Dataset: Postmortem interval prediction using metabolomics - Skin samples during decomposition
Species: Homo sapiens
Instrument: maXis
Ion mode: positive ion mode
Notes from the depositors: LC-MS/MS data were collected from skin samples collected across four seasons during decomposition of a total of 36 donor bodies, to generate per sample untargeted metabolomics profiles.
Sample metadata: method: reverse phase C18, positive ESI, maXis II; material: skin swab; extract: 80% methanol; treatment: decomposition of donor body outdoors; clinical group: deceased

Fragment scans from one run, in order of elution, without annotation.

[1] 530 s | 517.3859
127.1030  199
151.1169  132
155.1473  176
183.1746  138
229.1431  144
233.0830  129
233.1181  999
235.1330  188
247.1664  126
266.2726  161
387.2407  135
407.3556  182
477.3177  205
515.3770  135

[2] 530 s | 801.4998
117.0953  141
157.1213  179
184.0751  162
233.1815  251
234.1757  156
263.0214  208
309.0287  259
355.0299  999
356.0262  153
389.2440  183
563.3447  207
597.2850  174
727.4014  214
799.6165  157

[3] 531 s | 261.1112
161.1031  85
164.1419  94
261.1115  999

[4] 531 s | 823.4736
101.0546  144
115.0640  189
117.0903  141
231.1609  224
233.1845  146
234.1901  183
262.2573  168
338.0877  174
365.1397  161
693.3366  152
820.6050  161
821.4547  252
821.5504  394
823.4671  999

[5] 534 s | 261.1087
139.0680  153
245.1865  143
245.2175  140
258.8617  68
259.1044  182
261.1066  999

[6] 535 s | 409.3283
91.0509  161
93.0712  120
95.0857  176
107.0849  146
109.1010  161
121.1048  199
185.1243  155
203.1811  152
217.1511  114
247.2058  114
255.2003  190
269.1764  141
395.3813  132
409.3253  999

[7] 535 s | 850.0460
176.1236  171
237.1290  164
249.0702  148
283.2542  412
369.2438  148
407.3045  162
525.4138  162
655.9368  143
808.0100  999
845.5583  180
846.4857  153
846.5867  620
847.5546  377
850.0541  289

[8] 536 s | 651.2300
119.0834  83
147.1151  107
182.8655  91
237.1783  104
308.1436  85
336.9532  108
337.1023  999
338.0950  225
339.1143  171
429.2589  83
507.3659  88
614.4402  105
649.5050  170
649.5435  82

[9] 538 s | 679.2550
95.0833  110
153.0940  122
177.1607  81
185.0746  81
201.1596  79
226.9636  80
241.1610  76
337.1088  207
365.1312  999
366.0470  102
366.1283  210
663.4614  133
676.5125  80
677.5184  110

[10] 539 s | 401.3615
157.0940  145
163.0747  446
163.1292  183
179.1785  168
283.1805  165
283.2554  979
284.2235  216
284.2535  372
285.2804  133
399.2587  319
399.3100  999

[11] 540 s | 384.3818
98.1076  41
111.1132  67
115.0419  67
125.1352  67
209.2228  64
219.1476  66
239.2358  52
310.2791  40
310.3255  39
327.0808  45
365.3166  71
366.2657  44
366.3551  108
384.3781  999

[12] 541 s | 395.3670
84.0226  386
95.0786  441
107.0823  482
109.1009  448
133.1017  558
145.0994  517
159.1187  868
173.1214  826
199.1500  455
201.1444  510
213.1720  496
241.1857  448
301.2401  379
393.3096  999

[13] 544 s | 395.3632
95.0888  910
97.0973  508
105.0661  571
133.1050  651
145.0979  999
157.1006  517
159.1192  517
173.1306  508
177.1604  535
185.1121  625
213.1547  535
241.1764  553
241.2135  562
337.0972  972

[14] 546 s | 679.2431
107.0823  109
124.0494  109
131.0837  109
183.2036  122
199.1833  125
301.2560  112
337.0750  191
337.1000  438
365.0955  388
365.1330  999
366.1055  183
366.1365  117
379.3375  131
677.4894  235

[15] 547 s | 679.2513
95.0872  100
183.0977  102
199.1407  181
259.1701  99
337.0841  149
337.1076  226
338.1019  234
365.0927  153
365.1362  999
366.1428  158
400.2708  100
676.4818  103
677.4985  107
677.5381  138

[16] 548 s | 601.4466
95.0774  158
107.0487  171
123.1235  166
199.1380  161
283.2458  148
312.2676  150
317.1639  693
318.1843  143
320.2081  171
345.2124  171
412.3665  192
598.4372  228
599.4676  314
601.4456  999

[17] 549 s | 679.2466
183.1458  114
233.0540  88
282.2530  127
321.2392  87
337.1061  524
338.0957  103
358.9144  95
365.1390  999
366.1362  297
411.3749  135
425.3761  118
676.5203  173
677.4838  188
677.5445  113

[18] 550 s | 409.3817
93.0635  149
121.1014  208
123.1240  152
149.1349  184
161.1207  186
175.1504  218
189.1243  193
189.1606  213
203.1768  365
215.1588  191
216.1879  164
247.2324  147
353.3246  162
409.3791  999

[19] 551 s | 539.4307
93.0730  100
135.0700  157
174.1166  88
252.2061  119
268.2260  96
282.2809  159
296.0257  77
323.2563  77
337.1156  145
518.9532  96
521.4236  82
537.4517  113
537.5305  84
539.4307  999

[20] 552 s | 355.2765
116.1195  747
139.1092  547
158.1528  747
172.1680  315
222.0587  484
259.1689  999
304.1866  357
327.3045  442

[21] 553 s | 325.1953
111.0823  28
156.9425  87
167.0883  117
167.1423  49
187.1602  97
229.1976  40
246.8991  84
323.1902  62
325.1991  999

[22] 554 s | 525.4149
171.0894  30
205.1939  32
250.2433  38
337.0899  36
439.3875  32
451.3721  31
452.3824  34
487.3221  37
504.4626  40
505.3513  29
522.4732  34
523.4617  35
523.6058  30
525.4095  999

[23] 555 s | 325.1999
154.9959  749
253.1422  874
289.1717  812
307.1642  999
323.1245  780

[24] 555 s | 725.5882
118.0764  38
175.1307  39
250.2538  37
262.2585  86
263.2523  63
280.2664  85
284.2654  48
307.2603  54
546.5212  42
708.5629  43
708.6107  46
723.4814  95
723.5514  243
725.5900  999

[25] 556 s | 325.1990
143.0810  76
269.1237  76
281.8986  97
284.9245  71
286.0448  83
307.0732  37
323.1939  51
325.1955  999

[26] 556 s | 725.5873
151.1443  37
157.0958  55
165.0844  43
175.1290  40
245.2014  37
262.2672  60
263.2517  61
384.2817  40
439.2099  44
482.3358  40
722.5900  66
723.4540  44
723.5751  214
725.5898  999

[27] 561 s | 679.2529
145.0183  63
196.1051  78
283.2137  72
283.2576  64
337.0938  619
365.0393  68
365.1350  999
366.1343  360
367.1387  142
391.2599  68
659.4804  65
676.5262  83
677.4936  95
677.5466  92

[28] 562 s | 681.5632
119.0866  56
132.1093  62
278.2501  65
284.2675  64
309.0957  58
337.0682  123
337.1019  309
338.1062  82
365.1357  695
366.1331  219
471.4426  57
623.4135  57
679.5507  496
681.5551  999

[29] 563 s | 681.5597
187.1308  83
307.2583  190
337.0566  114
337.1053  396
338.0997  209
365.0759  155
365.1308  999
366.1041  117
366.1277  191
397.2944  88
421.3543  90
482.9860  78
679.4803  100
679.5414  784

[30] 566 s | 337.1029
210.2253  34
337.1032  999
